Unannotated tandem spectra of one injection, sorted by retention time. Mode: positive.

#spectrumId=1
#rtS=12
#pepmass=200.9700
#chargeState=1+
                m/z  Relative intensity
=======================================
            84.9598                  37
           102.9703                   9
           120.9809                   5
           134.9989                  22
           153.0095                  12
           162.9938                  29
           172.9781                   8
           190.9888                 100
           191.9896                  12
           200.9729                  14

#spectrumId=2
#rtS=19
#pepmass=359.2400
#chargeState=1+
                m/z  Relative intensity
=======================================
            72.0811                  48
            84.0810                  47
            86.0966                 100
           129.1023                  36
           130.0865                  48
           147.1129                  78
           157.1338                  38
           175.1192                  62
           185.1650                  43
           359.2350                  65

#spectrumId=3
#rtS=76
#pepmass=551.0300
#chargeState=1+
                m/z  Relative intensity
=======================================
           177.8344                   4
           209.1823                   5
           223.8206                   5
           264.0181                  77
           282.0288                 100
           347.3439                   5
           361.9923                   6
           453.0599                  74
           471.0740                   6

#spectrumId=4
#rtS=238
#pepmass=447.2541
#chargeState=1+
                m/z  Relative intensity
=======================================
            86.0965                   6
           104.0530                   7
           124.0757                  13
           136.0618                   7
           150.0587                  11
           375.2358                  78
           447.2592                 100

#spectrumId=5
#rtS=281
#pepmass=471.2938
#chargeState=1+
                m/z  Relative intensity
=======================================
            95.0860                   6
           431.2771                 100
           471.2954                  86

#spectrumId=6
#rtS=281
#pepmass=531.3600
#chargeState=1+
                m/z  Relative intensity
=======================================
            79.9628                   6
            85.0574                   6
           211.0952                   7
           225.1100                   8
           291.6817                   7
           360.6606                   7
           396.4007                   7
           499.9021                   9
           531.3604                 100

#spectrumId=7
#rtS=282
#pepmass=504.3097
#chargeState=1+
                m/z  Relative intensity
=======================================
            86.0968                  15
           107.9016                   8
           109.1017                   8
           121.1010                   9
           126.0220                  10
           132.1018                   8
           148.0037                  16
           409.1845                   9
           427.1946                  17
           504.3123                 100

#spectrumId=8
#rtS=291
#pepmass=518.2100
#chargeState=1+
                m/z  Relative intensity
=======================================
           142.9389                   4
           164.0704                   9
           393.1275                 100
           394.1300                  10

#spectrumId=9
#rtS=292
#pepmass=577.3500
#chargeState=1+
                m/z  Relative intensity
=======================================
            86.0965                   5
           188.0712                   4
           505.3352                  86
           506.3360                  17
           577.3571                 100

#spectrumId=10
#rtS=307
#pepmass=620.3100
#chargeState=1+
                m/z  Relative intensity
=======================================
           148.0732                   9
           202.0839                  39
           203.0877                  13
           230.0426                 100
           231.0459                   4
           315.1682                  38
           316.1712                  13
           327.1677                   9

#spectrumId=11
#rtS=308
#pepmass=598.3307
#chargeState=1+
                m/z  Relative intensity
=======================================
           162.0552                  49
           180.1021                 100
           181.1056                  27
           182.1065                   5
           190.0502                  19
           208.0608                  36
           305.1862                   6

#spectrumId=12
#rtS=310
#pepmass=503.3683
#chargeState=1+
                m/z  Relative intensity
=======================================
            67.0271                   6
            95.0860                   7
           145.1481                   7
           148.0035                  11
           231.8480                   7
           308.8530                   7
           419.9166                   7
           432.1276                   6
           445.2008                   8
           503.3734                 100

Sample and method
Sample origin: Mus musculus
Instrument: Q Exactive
Extract: methanol-water (1:1)
Method: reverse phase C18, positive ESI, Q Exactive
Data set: ABX 3D Mouse Plates 1-16
Keywords: 3DMouse
